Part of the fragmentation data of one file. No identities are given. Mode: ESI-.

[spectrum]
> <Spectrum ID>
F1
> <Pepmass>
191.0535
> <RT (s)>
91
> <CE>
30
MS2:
191.0534  100
162.8906  4
146.9355  5
146.8952  4
133.0111  6
129.0166  3
127.0373  3
116.9257  3
111.0058  57
102.9460  20
93.0318  3
87.0061  19
85.0267  22
57.0325  2

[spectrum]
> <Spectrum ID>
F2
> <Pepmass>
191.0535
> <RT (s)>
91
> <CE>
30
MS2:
191.0534  100
162.8900  11
146.9356  9
146.8957  8
133.0109  7
127.0373  3
116.9259  3
111.0060  64
102.9461  39
93.0320  4
87.9227  4
87.0060  23
85.0269  28
58.9566  3
57.0324  3

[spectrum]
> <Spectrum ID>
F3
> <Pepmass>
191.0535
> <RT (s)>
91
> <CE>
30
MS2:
191.0534  100
162.8905  15
146.9356  13
146.8955  12
133.0110  5
129.0163  4
111.0059  61
102.9459  51
93.0320  3
87.9226  6
87.0062  19
85.0269  21
58.9567  5

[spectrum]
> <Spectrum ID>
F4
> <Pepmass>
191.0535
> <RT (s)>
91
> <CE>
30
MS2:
191.0534  100
162.8901  14
146.9356  13
146.8953  12
133.0110  5
127.0365  5
111.0059  58
102.9460  68
93.0322  4
87.9228  6
87.0061  17
85.0269  24
58.9564  4

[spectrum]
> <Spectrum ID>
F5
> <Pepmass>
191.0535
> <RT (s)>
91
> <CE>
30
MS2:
191.0533  100
162.8905  20
148.9467  4
146.9354  16
146.8957  17
133.0109  5
129.0168  4
116.9256  15
111.0058  70
102.9461  73
87.9227  8
87.0061  25
85.0269  28
58.9567  5

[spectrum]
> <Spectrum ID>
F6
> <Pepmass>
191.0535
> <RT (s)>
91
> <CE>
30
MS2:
191.0536  100
162.8902  21
146.9354  21
146.8958  17
133.0108  6
111.0059  54
102.9460  91
87.9229  7
87.0060  23
85.0268  27

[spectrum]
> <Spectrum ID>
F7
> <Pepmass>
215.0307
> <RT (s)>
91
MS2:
215.0308  99
195.0483  6
192.0560  5
191.0537  100
149.0425  5
146.0429  22
145.0113  15
142.9957  18
135.0267  15
132.0273  4

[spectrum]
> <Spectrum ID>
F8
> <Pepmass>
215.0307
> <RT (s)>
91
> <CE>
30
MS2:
96.8609  57
89.0219  100
71.0114  67

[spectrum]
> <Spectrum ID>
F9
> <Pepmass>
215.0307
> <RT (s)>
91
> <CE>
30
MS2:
96.8615  83
89.0220  100

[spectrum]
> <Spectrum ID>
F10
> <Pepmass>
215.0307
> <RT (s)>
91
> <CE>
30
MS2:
96.8605  100

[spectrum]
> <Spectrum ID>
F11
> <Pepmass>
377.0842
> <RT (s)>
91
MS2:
377.0842  31
341.1074  32
217.0277  25
216.0345  5
215.0308  99
195.0483  6
192.0560  5
191.0537  100
149.0425  5
146.0429  22
145.0113  15
142.9957  18
135.0267  15
132.0273  4

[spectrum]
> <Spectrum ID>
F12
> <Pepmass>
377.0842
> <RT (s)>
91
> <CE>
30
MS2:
377.0836  100
341.1088  63

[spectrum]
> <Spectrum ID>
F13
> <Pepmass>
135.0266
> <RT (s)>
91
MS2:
135.0267  100
133.0285  4
133.0225  16
132.0273  30
131.0322  16
128.0322  20

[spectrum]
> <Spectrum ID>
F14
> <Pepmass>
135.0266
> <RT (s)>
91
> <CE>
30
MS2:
135.0272  34
75.0060  100
72.9906  25
71.0115  22

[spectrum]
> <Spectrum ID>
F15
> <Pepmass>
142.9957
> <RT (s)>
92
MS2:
133.0118  100

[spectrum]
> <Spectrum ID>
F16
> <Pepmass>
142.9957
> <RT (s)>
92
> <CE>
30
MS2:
142.9959  100
87.0064  77
85.0270  87
71.0113  72

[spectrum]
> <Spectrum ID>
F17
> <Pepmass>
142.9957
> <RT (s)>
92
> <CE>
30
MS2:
142.9956  73
85.0269  88
71.0117  100

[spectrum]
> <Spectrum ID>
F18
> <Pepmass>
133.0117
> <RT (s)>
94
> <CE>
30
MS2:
133.0112  19
115.0008  100
89.0218  6
72.9906  9
71.0116  67

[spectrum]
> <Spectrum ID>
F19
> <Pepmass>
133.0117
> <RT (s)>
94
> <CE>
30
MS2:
133.0111  18
115.0008  100
89.0218  6
72.9906  9
71.0115  65

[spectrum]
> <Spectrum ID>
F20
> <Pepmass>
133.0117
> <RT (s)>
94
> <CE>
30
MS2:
133.0110  17
115.0008  100
89.0217  7
72.9906  11
71.0116  70

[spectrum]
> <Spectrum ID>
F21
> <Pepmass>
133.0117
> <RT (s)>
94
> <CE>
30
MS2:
133.0113  17
115.0008  100
89.0222  6
72.9905  11
71.0115  62

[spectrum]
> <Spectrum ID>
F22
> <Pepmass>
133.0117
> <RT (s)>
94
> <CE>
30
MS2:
133.0112  17
115.0008  100
89.0219  4
72.9907  10
71.0116  64

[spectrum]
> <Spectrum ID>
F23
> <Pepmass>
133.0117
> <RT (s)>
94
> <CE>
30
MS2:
133.0115  19
115.0008  100
89.0219  9
72.9907  11
71.0115  65

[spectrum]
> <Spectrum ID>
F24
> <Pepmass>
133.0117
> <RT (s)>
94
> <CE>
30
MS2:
133.0111  19
115.0008  100
89.0217  6
72.9903  11
71.0115  71

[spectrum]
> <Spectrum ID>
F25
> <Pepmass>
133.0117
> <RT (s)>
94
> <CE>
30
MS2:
133.0115  24
115.0008  100
89.0216  8
72.9906  12
71.0115  64

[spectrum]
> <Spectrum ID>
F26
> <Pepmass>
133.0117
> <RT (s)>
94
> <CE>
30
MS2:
133.0108  17
115.0007  100
89.0219  10
72.9904  16
71.0114  65

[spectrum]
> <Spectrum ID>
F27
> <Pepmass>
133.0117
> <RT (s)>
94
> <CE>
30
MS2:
133.0110  18
115.0007  100
72.9907  9
71.0114  67

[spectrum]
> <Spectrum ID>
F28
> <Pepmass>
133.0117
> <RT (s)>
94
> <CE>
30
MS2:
133.0119  21
115.0009  100
96.8603  10
72.9908  19
71.0113  62

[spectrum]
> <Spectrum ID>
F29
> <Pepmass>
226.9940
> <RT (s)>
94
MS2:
226.9943  5
133.0118  100

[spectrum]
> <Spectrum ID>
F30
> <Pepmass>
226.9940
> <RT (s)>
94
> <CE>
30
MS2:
173.0066  28
130.9806  20
129.0169  30
112.9852  100
111.0059  36
99.0060  63
85.0269  20

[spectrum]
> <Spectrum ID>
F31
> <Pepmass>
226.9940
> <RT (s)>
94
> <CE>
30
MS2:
112.9854  100
111.0058  51
99.0058  84

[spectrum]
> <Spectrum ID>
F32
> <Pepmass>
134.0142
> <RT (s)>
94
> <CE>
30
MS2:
116.0041  100
96.8609  24
72.0150  38

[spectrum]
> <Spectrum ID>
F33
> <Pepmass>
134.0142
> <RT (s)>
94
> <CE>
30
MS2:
116.0041  100
72.0148  39

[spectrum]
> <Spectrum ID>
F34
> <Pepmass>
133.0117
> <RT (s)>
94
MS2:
133.0118  100

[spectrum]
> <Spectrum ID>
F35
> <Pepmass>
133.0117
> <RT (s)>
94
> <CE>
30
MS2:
133.0116  21
115.0008  100
89.0217  6
72.9906  11
71.0115  64

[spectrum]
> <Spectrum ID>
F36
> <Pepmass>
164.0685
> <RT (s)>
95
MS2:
164.0686  100

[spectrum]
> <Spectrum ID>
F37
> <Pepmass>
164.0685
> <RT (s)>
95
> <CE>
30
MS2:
164.0689  41
147.0422  100
103.9174  7
72.0068  23

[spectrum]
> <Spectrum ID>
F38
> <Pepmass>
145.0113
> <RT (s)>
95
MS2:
133.0118  100

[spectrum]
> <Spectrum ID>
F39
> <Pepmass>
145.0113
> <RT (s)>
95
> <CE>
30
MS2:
115.9178  100
96.8605  92

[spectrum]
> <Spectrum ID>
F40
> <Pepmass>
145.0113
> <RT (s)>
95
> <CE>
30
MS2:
115.9177  100

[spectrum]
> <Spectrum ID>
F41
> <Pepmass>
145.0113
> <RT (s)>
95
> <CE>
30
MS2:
115.9174  100

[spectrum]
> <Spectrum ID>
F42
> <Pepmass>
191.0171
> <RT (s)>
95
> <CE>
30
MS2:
191.0174  13
173.0421  9
162.8901  19
148.9467  16
146.9363  13
146.8953  15
133.0114  26
127.0368  14
116.9254  12
111.0423  9
111.0058  100
109.0267  8
102.9460  54
93.0317  18
87.0062  47
85.0269  86
71.0115  10
59.0118  10

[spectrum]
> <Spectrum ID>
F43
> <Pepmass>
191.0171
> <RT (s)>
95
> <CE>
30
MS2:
191.0195  10
173.0423  7
162.8899  9
148.9465  8
146.9353  9
146.8951  6
133.0114  12
129.0162  5
127.0367  9
116.9256  8
111.0420  5
111.0058  100
102.9461  31
93.0316  11
87.0061  38
85.0269  57
59.0117  6
57.0324  5

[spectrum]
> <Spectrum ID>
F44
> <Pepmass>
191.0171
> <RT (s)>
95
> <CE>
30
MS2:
191.0192  9
173.0426  8
162.8902  9
146.9354  7
146.8958  9
133.0112  17
129.0163  5
127.0372  8
116.9256  6
115.0008  6
111.0422  5
111.0058  100
102.9460  35
93.0318  12
87.0061  34
85.0268  53
71.0116  5
57.0325  5

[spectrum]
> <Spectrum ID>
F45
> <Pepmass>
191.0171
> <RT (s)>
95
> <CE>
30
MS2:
191.0190  7
162.8908  7
146.9356  8
146.8951  8
133.0111  13
116.9254  4
111.0059  100
102.9459  36
93.0318  5
87.0061  36
85.0268  38
57.0323  4

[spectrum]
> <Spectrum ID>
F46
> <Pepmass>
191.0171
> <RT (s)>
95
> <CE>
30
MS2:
191.0187  9
162.8907  19
146.9350  18
146.8957  14
133.0118  11
127.0372  5
116.9258  7
111.0058  100
102.9460  75
96.8635  5
93.0320  4
87.9229  7
87.0061  31
85.0269  40

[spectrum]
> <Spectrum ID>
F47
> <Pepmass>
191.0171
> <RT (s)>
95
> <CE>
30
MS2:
191.0169  8
162.8905  25
146.9356  23
146.8957  21
133.0114  9
127.0375  7
116.9259  7
111.0058  100
102.9461  86
93.0315  6
87.9226  8
87.0060  35
85.0269  40
58.9567  7
57.0324  7

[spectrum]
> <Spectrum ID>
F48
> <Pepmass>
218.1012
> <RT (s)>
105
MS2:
218.1012  100

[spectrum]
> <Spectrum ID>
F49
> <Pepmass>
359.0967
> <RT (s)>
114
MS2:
359.0967  100

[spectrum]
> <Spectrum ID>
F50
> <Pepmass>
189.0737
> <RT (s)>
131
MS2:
189.0738  100

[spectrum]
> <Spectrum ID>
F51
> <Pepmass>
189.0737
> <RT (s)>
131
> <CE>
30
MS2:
189.0742  100
160.8903  36
145.0456  24
144.8949  26
143.0683  47
127.0731  49

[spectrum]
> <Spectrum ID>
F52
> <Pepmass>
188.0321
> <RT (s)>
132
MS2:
188.0323  100

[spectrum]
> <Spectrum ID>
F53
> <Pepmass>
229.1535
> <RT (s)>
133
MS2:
229.1536  100

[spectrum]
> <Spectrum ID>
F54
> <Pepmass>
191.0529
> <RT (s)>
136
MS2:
191.0531  100

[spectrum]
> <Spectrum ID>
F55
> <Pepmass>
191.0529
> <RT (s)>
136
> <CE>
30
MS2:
191.0535  100
173.0424  2
162.8909  2
146.9356  4
146.8960  2
127.0367  3
111.0425  1
111.0058  4
109.0266  1
102.9461  15
93.0315  4
87.9225  2
87.0060  3
85.0269  11
59.0117  1

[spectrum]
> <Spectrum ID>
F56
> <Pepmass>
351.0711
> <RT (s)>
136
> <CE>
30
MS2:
351.0698  37
215.0534  64
191.0531  66
177.0163  40
173.0420  43
135.0416  24
133.0265  100
93.0318  48

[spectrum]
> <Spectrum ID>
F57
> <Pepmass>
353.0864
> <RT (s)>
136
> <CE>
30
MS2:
191.0533  100

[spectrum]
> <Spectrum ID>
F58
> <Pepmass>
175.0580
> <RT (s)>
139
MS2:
175.0581  100

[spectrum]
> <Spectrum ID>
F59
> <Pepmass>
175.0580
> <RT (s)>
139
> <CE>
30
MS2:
175.0581  41
157.0478  8
146.9581  100
131.0686  6
118.9631  24
115.0371  67
113.0580  26
85.0632  29

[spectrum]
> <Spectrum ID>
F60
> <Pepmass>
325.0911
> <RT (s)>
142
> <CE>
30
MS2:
163.0369  100
119.0473  62
96.8571  11
72.6941  11

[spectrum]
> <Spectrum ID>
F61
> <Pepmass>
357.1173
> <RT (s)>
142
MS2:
357.1171  100

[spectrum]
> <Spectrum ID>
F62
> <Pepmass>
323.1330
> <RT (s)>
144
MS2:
323.1329  100

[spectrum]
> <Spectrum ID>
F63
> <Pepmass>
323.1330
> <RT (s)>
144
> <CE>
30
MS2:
323.1317  100

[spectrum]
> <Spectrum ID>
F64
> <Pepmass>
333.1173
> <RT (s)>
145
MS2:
333.1174  100
179.0526  4
175.0580  2
172.0662  1
171.0629  9

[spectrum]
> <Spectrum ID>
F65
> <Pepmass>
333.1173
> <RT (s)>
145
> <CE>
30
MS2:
171.0627  83
127.0736  100

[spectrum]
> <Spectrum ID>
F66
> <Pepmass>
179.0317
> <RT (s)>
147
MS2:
179.0319  100

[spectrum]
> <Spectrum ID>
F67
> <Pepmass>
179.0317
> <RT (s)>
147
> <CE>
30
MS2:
179.0318  18
135.0422  100
134.9849  66
90.9954  27
71.0115  5
59.0117  6

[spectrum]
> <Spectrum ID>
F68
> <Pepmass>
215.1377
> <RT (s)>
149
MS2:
215.1378  100

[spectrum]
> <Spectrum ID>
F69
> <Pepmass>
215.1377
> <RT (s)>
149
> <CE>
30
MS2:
215.1374  88
197.1269  100
169.1312  8
128.0331  11
96.8604  7
84.0430  15

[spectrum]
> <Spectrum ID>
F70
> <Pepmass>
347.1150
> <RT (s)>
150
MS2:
347.1151  100

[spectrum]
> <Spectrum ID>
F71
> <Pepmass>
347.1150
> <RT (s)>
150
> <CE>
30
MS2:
347.1151  100

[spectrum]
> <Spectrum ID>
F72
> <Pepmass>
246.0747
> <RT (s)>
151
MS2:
246.0748  100

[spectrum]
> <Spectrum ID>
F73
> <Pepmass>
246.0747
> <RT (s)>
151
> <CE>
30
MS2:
246.0745  100
200.0681  18
176.0322  38
175.0246  18
96.8599  8

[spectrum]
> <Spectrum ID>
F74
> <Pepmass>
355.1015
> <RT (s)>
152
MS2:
355.1016  100
